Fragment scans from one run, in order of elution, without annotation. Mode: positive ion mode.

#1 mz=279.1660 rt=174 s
M/Z = 86.097 120.081 166.086 233.164
Height = 100 44 13 3

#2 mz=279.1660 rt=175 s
M/Z = 86.097 120.081 279.170 166.086 233.165
Height = 100 28 21 16 2

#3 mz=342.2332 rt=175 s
M/Z = 229.154 211.144 183.150 70.066 86.097 132.102 245.186 116.071 227.172 155.153
Height = 100 31 22 18 4 3 3 2 1 1

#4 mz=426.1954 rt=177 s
M/Z = 426.201 279.134 245.127 217.133 70.066 408.193 123.043 274.105 340.657 65.040 412.083 120.082 154.053 264.145 196.076 344.969 202.217
Height = 100 21 11 8 4 2 1 1 1 1 1 1 1 1 1 1 1

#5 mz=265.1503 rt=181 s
M/Z = 72.081 166.086 265.154 120.081
Height = 100 27 13 4

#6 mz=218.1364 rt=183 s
M/Z = 218.139 150.078 162.078 69.069 161.012 98.975 128.069 108.022 82.998 120.081 176.959 147.091
Height = 100 69 10 3 1 1 1 1 1 1 1 1

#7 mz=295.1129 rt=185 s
M/Z = 277.107 295.117 259.097 249.113 175.038 85.066 193.049 231.102 71.048 274.067 241.087 278.105 234.111 81.070 207.062 250.846 70.065
Height = 100 75 19 5 5 3 3 3 2 2 2 1 1 1 1 1 1

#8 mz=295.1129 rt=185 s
M/Z = 277.107 259.097 175.038 189.055 241.085 85.065 203.034 231.101 81.070 71.049 163.039 99.080 189.020 199.040 107.049 295.117 163.111 249.112
Height = 100 65 36 18 17 15 12 10 10 10 7 7 4 4 4 4 4 3

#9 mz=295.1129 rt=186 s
M/Z = 277.108 259.097 175.039 241.085 99.080 85.064 231.102 249.113 191.106 203.034 189.056 81.070 163.036 217.050 145.099 69.070 213.090 199.040
Height = 100 48 27 16 15 14 8 7 7 7 7 5 5 5 4 4 4 4

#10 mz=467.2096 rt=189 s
M/Z = 107.049 128.070 234.112 255.132 354.199 211.107 206.118 310.172 336.187 237.120 152.027 77.038 134.020 97.028 86.096 203.073 142.046 175.077
Height = 100 71 34 9 7 3 3 3 2 2 2 2 2 2 1 1 1 1

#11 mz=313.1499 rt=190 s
M/Z = 120.081 313.155 166.086 267.150
Height = 100 30 15 2

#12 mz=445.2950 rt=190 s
M/Z = 445.301 231.170 296.197 72.082 314.208 427.291 215.139 197.129 332.217 187.143 399.297 86.096 251.178 269.185 201.118 232.175 173.129 183.115
Height = 100 84 61 17 14 11 10 10 7 4 4 3 3 2 2 2 2 1

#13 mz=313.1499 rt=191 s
M/Z = 120.081 313.155 166.086 267.147
Height = 100 26 14 2

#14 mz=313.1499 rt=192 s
M/Z = 120.081 166.086 267.149 296.123
Height = 100 15 2 1

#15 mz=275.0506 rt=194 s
M/Z = 219.065 247.060 257.044 231.065 229.049 191.070 201.053 234.112 203.069 69.033 175.077 193.049 213.055 86.096 119.086 165.019 173.061 157.066
Height = 100 97 69 36 33 28 12 10 10 9 8 6 4 4 3 3 3 3

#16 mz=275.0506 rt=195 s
M/Z = 219.066 247.060 257.044 231.065 191.071 229.051 69.034 203.071 201.054 173.059 234.112 175.076 213.055 185.059 248.064 165.018 147.079 189.017
Height = 100 92 84 57 31 30 11 10 9 9 6 5 4 3 3 3 3 2

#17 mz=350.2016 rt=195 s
M/Z = 185.128 157.133 166.086 86.096 350.206 279.171 120.080 219.110 191.119 319.019 44.049 287.175 332.198 175.041
Height = 100 96 32 27 8 7 5 5 5 3 3 1 1 1

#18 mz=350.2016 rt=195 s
M/Z = 86.097 44.049 120.081 217.022
Height = 100 33 28 1

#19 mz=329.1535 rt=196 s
M/Z = 275.128 293.138 293.173 257.115 209.045 141.054 311.183 237.077 275.164 223.057 213.159 109.101 219.136 197.041 311.146 205.047 185.162 195.028
Height = 100 35 12 7 5 5 5 5 4 3 3 2 2 2 2 2 2 1

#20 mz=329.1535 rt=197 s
M/Z = 275.128 165.019 205.049 257.118 109.101 275.161 95.085 161.131 219.063 75.026 167.036 207.067 209.082 191.034 169.051 141.055 228.001 135.118
Height = 100 20 13 12 10 8 7 7 6 5 5 5 4 4 4 4 4 4

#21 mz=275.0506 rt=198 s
M/Z = 275.054 219.065 247.059 257.044 231.065 229.049 191.071 201.054 69.034 173.060 234.112 175.076 163.073 172.098 145.063 213.053 121.084 120.082
Height = 100 39 36 33 22 11 11 6 5 5 3 3 2 2 2 2 2 2

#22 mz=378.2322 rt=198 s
M/Z = 213.159 185.165 86.096 265.154 166.085 261.160 233.165 72.081 214.162
Height = 100 57 14 6 6 4 4 3 2

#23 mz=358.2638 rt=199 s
M/Z = 227.175 199.180 86.097 358.267 245.186 199.103 132.102 228.177 220.097 257.186
Height = 100 62 32 15 15 2 2 1 1 1

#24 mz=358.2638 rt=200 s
M/Z = 227.175 199.180 86.096 358.269 245.186 228.177 312.996 340.261 114.091 289.010 295.236
Height = 100 78 30 19 7 2 1 1 1 1 1

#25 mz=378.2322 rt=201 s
M/Z = 213.159 261.160 185.165 233.166 86.096 378.237 120.079 219.148 265.155 247.143 279.170 166.086 343.033 72.082 231.170 214.161 256.093 246.135
Height = 100 64 61 39 22 21 16 16 15 12 11 7 6 6 5 3 3 3

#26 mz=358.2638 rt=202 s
M/Z = 199.181 227.175 86.096 245.187 358.269 202.036 311.683 156.073 258.113 132.100 88.037 340.249 341.174 227.121 227.835 228.174 228.273 43.054
Height = 100 94 38 16 14 4 3 3 3 3 2 2 2 2 1 1 1 1

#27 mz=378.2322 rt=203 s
M/Z = 213.159 185.165 233.165 261.160 378.237 86.097 265.153 219.148 279.173 166.087 247.142 120.079 72.081 229.089 231.171 349.097 317.691 186.170
Height = 100 61 21 21 18 15 13 10 6 5 4 4 3 3 3 2 2 2

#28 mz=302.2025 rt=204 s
M/Z = 174.149 86.096 132.102 231.169 189.122 260.160 129.066 302.202 101.070 44.049 197.123 213.159 258.108 104.052 243.058 215.136 101.972 245.185
Height = 100 34 19 12 7 6 5 4 4 3 3 2 2 2 1 1 1 1

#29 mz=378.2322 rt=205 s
M/Z = 213.159 185.165 86.096 219.149 247.144 166.086 120.080 72.080 261.160 279.169 265.154 231.170 192.106 233.166 186.168 187.107
Height = 100 65 19 10 10 6 5 4 4 3 3 2 2 1 1 1

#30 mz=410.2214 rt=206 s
M/Z = 224.128 187.107 159.112 187.224 136.075 186.220 261.159 410.227 182.078 207.097 233.166 165.054 229.109 195.027 389.067 377.148 86.094 350.175
Height = 100 16 11 7 6 6 6 6 5 5 4 3 3 2 2 2 2 2

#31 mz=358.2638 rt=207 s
M/Z = 227.175 199.180 86.096 358.268 245.186 83.085 174.145 170.056 70.028 300.970 132.104 173.093 298.175 246.188 200.187 223.061 208.188 173.130
Height = 100 54 20 15 9 3 3 2 2 2 2 2 2 1 1 1 1 1

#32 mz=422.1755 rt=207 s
M/Z = 192.064 353.112 354.118 191.056 109.063 352.103
Height = 100 54 7 3 2 2

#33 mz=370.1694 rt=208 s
M/Z = 177.102 166.086 205.097 120.080 370.174 307.143 223.113 353.164 51.022 327.152 178.106 137.094 149.110 86.095 310.202 41.039 149.838 205.172
Height = 100 66 58 28 16 7 5 4 4 4 4 3 3 3 2 2 2 2

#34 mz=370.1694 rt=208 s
M/Z = 120.081 177.102 166.087 313.149 112.041 235.133 77.036 84.079 131.047 184.085 342.094 235.075 154.065 281.068 234.027 110.059
Height = 100 84 17 5 4 3 3 3 3 3 2 2 2 2 2 1

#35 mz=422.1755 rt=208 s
M/Z = 192.064 353.112 354.119 191.056 352.103
Height = 100 55 6 3 2

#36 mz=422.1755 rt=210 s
M/Z = 192.064 353.112 354.119 191.056 205.070
Height = 100 49 7 4 2

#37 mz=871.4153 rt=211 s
M/Z = 871.428 759.376 569.280 285.145 853.416 587.292 475.242 173.092 457.230 303.156 397.195 760.373 267.133 113.067 570.269 147.066 854.422 476.239
Height = 100 81 45 34 26 24 19 13 12 10 9 8 4 4 4 3 3 3

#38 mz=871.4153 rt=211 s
M/Z = 285.144 173.092 131.082 569.280 303.156 267.135 114.054 191.103 96.044 475.241 113.060 286.147 170.078 112.075 457.225 379.186 268.142 86.058
Height = 100 59 27 15 13 12 10 10 7 6 6 5 4 3 3 3 3 3

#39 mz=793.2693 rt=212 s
M/Z = 192.064 422.182 353.111 354.120 193.064 372.107 423.184 120.078 191.055 72.080 404.176 453.177 205.074 294.092 378.189 245.116
Height = 100 25 13 3 3 3 1 1 1 1 1 1 1 1 1 1

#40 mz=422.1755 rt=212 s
M/Z = 422.182 192.064 353.112 247.144 354.118 191.055 219.150 107.046 200.105 176.090 404.168 120.079 95.084 109.062 203.060 386.159 69.069 352.102
Height = 100 26 12 4 2 2 2 1 1 1 1 1 1 1 1 1 1 1

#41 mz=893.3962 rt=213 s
M/Z = 609.270 893.408 591.261 307.127 497.226 479.206 135.042 325.133 610.273 592.252 219.109 539.064 480.213 781.346 290.123 876.397 150.054 531.236
Height = 100 77 52 44 11 10 9 9 8 8 7 6 6 6 5 5 5 4

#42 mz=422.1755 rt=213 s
M/Z = 192.064 353.112 354.118 247.144 219.150 386.160 404.173 323.162 176.092 191.054
Height = 100 43 9 8 8 3 3 2 2 2

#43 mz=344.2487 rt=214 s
M/Z = 213.159 185.165 199.181 227.174 86.096 132.102 231.170 245.185 90.054 240.008 309.147 69.070 272.195 171.148 118.083 72.079 247.026 284.195
Height = 100 94 84 77 47 19 15 15 5 5 5 5 5 5 4 4 3 3

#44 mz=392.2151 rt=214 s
M/Z = 192.105 201.123 293.152 374.210 199.181 227.175 261.160 150.057 173.128 86.096 104.054 279.174 233.163 303.135 330.145 186.222 275.139 156.073
Height = 100 14 13 10 10 9 6 5 4 4 4 3 2 2 2 2 1 1

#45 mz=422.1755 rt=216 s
M/Z = 192.064 353.110 247.143 219.145 354.118 191.053 333.144 203.058 159.079 381.861 352.105 373.105
Height = 100 54 21 9 9 7 6 5 4 3 3 2

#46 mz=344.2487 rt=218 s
M/Z = 199.180 227.174 86.097 213.159 185.164 344.254 231.170 132.100 200.182 244.037 72.081 227.215 241.058 284.200 58.065 195.114 214.103 214.159
Height = 100 95 52 46 22 11 9 7 4 4 4 3 3 3 2 2 1 1

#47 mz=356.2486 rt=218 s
M/Z = 257.187 197.129 160.132 70.064 169.133 72.081 302.002 215.136 296.195 338.154 225.156 136.076 257.225
Height = 100 28 17 12 12 9 5 4 4 4 3 2 1

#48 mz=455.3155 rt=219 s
M/Z = 229.154 455.321 70.065 227.178 340.259 342.241 183.148 295.235 245.186 324.229 199.181 330.096 131.080 147.111 328.061 211.140 453.798 341.103
Height = 100 97 12 12 11 8 7 5 5 4 4 3 3 3 3 2 1 1

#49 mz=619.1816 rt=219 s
M/Z = 601.182 544.158 234.112 602.182 583.173 368.076 245.110 558.169 573.203
Height = 100 21 4 4 3 2 2 2 2

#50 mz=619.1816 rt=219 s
M/Z = 601.180 544.159 368.074 369.086 583.176 526.148 370.093 234.115 557.181 602.189 150.091 232.097 250.108 556.182 445.290 477.127 558.169 364.020
Height = 100 89 35 28 13 10 8 8 7 6 6 5 5 4 4 4 4 4

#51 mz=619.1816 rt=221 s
M/Z = 601.182 544.158 619.188 368.075 583.173 232.095 532.521 234.112 602.177 369.085 460.065 489.138 601.369 370.093 597.434
Height = 100 28 24 5 3 3 3 3 2 2 2 2 2 1 1

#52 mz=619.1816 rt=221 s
M/Z = 544.159 601.181 368.077 234.112 369.082 526.144 602.183 619.187 495.141 583.173 545.161 232.129 118.087 396.073 356.661 433.942 150.091 508.107
Height = 100 90 48 46 28 22 16 14 10 10 7 6 5 5 5 5 5 5

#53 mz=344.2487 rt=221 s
M/Z = 227.175 199.180 86.097 344.252 213.160 231.168 185.165 132.102 207.127 326.107 118.086 342.240 321.051 303.084 182.153 183.135 230.960
Height = 100 79 31 25 17 12 7 4 4 4 2 2 2 2 2 2 2

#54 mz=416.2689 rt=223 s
M/Z = 190.107 416.274 199.180 227.177 379.997 303.192 380.989 86.097 172.094 148.061 130.052 56.050 399.001 398.002 150.090 228.106 192.109 87.097
Height = 100 22 20 16 16 8 8 6 5 5 4 3 3 2 2 2 2 2

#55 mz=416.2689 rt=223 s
M/Z = 190.107 86.097 199.180 148.060 172.096 130.049 380.997 303.190 379.997 227.174 243.134 285.174 261.140 287.051 171.066 353.001 127.085 70.002
Height = 100 92 47 36 26 22 16 15 14 11 7 6 5 5 4 4 4 4

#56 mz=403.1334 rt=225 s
M/Z = 257.090 229.097 234.112 357.143 147.057 183.092 213.103 185.108 86.097 207.112 199.051 300.100 286.096 386.141 205.068 199.089 167.071 127.052
Height = 100 35 27 15 10 9 7 7 6 6 6 5 5 4 4 4 4 4

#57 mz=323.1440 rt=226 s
M/Z = 287.128 269.117 175.039 189.054 109.101 95.085 187.038 259.132 305.138 193.049 217.049 203.070 81.070 227.069 199.039 201.055 205.049 323.147
Height = 100 16 10 4 4 4 3 3 2 2 2 2 2 2 2 1 1 1

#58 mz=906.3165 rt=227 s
M/Z = 888.320 622.191 734.244 279.079 640.202 604.181 267.133 277.063 323.068 112.076 164.107 180.102 878.334 794.274 435.118 295.073 889.315 605.186
Height = 100 83 42 30 28 24 23 20 20 16 16 15 14 13 12 10 10 10

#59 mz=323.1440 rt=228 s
M/Z = 287.128 305.139 269.117 193.050 95.085 261.148 175.039 259.133 207.065 189.055 205.049 288.130
Height = 100 45 12 3 2 2 2 2 1 1 1 1

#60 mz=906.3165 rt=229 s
M/Z = 622.191 888.319 734.245 277.063 279.079 323.067 267.134 604.178 640.202 295.076 794.277 777.247 889.311 251.137 112.075 321.052 878.336 435.119
Height = 100 82 50 30 26 22 21 19 17 13 11 11 11 11 11 11 11 10

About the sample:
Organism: Penicillium atrosanguineum
MS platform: 6545 Q-TOF LC/MS
Preparation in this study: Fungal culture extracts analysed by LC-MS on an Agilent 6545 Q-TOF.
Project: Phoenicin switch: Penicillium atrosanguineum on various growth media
